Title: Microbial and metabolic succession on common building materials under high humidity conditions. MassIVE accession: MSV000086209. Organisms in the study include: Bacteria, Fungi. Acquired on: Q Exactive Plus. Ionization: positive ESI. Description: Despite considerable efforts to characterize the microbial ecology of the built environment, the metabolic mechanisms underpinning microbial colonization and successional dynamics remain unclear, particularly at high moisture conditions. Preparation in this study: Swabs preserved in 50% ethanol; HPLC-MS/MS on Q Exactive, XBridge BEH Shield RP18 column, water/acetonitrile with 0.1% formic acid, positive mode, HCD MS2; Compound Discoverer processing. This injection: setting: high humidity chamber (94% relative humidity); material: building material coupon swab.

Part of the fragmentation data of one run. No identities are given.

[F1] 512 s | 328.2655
75.027 100
98.984 73
93.037 30
117.073 18
304.230 17
286.219 9

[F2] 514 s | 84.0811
84.081 100
56.050 17
79.059 7
63.055 6

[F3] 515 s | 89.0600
72.045 100
72.081 13
63.944 5

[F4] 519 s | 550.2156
239.094 100
221.084 93
225.042 62
149.045 61
299.061 46
227.022 32
73.047 28
281.051 26
167.055 26
130.065 11

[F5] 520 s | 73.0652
73.065 100
56.050 22
63.969 10
56.967 9
66.339 9
62.286 8

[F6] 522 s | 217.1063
155.070 100
173.081 83
217.106 70
125.096 59
69.070 50
111.044 46
97.101 43
111.117 34
107.085 21
83.086 18

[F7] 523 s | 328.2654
75.027 100
98.984 44
93.037 33
117.073 21
304.230 17
286.219 12
165.054 5
219.066 4
305.233 3

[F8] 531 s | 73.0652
73.065 100
56.050 12
55.055 10
60.264 8
51.671 6

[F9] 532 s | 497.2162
184.073 100
185.076 45
186.077 34
261.075 26
165.055 14
185.133 8
461.197 8
86.097 8
455.218 3

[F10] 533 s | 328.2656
75.027 100
93.037 38
98.984 32
117.073 20
304.229 19
286.219 10

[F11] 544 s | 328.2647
75.027 100
98.984 61
93.037 40
117.073 23
304.230 15
286.219 7
76.026 4

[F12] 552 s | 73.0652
73.065 100
66.134 15
55.055 14
55.203 14
53.415 11

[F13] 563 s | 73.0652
73.065 100
56.050 17
51.591 10
62.988 10

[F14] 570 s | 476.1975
149.045 100
225.042 100
239.094 87
221.084 79
299.061 72
167.056 55
227.022 35
73.047 34
281.050 30
295.103 10

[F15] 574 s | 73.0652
73.065 100
66.936 32
50.454 31

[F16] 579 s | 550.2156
239.094 100
221.084 87
225.042 61
149.045 53
299.060 44
167.055 33
73.047 29
227.021 28
184.073 23
281.050 15

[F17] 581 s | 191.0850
191.085 100
150.026 21
149.023 17
59.050 9
119.049 7
101.060 3
73.065 1
135.116 1
57.070 1
107.085 1

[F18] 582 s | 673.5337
75.027 100
117.073 39
93.037 29
304.230 28
286.219 15
328.265 6
305.233 4
106.066 4
439.031 4
356.291 3

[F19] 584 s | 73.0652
73.065 100
62.691 22
50.639 18
50.144 15

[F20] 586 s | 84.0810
84.081 100
56.050 13
67.017 9

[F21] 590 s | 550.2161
239.094 100
221.084 81
225.042 65
149.044 53
299.061 37
167.055 30
227.021 22
73.047 22
281.051 16
222.085 10

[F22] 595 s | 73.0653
73.065 100
60.265 13
50.640 12
59.104 11
50.913 9
65.528 9

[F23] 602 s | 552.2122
184.073 100
221.083 77
239.094 74
225.043 56
149.044 52
104.107 51
240.095 46
222.084 38
185.077 34
226.043 32

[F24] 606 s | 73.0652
73.065 100
52.090 12
51.795 11

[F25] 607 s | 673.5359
75.027 100
117.073 38
93.037 26
304.229 23
286.219 16
328.266 9

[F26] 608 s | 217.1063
217.105 100
155.070 99
173.080 82
69.070 53
111.044 52
111.117 27
83.049 18
129.070 10
101.060 7
55.055 7

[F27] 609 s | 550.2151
184.073 100
239.094 92
221.084 83
104.107 60
225.042 60
149.045 58
299.060 43
73.048 26
167.055 26
227.020 25

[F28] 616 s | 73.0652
73.065 100
56.050 18
53.760 13
60.163 12
51.508 12
51.048 11
53.071 11

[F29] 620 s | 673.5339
75.027 100
117.073 33
93.037 25
304.230 24
286.220 10
328.265 8

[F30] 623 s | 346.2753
75.027 100
304.229 50
286.219 46
93.037 24
117.073 21
305.232 8
287.222 7
242.229 5
230.211 4
76.026 3
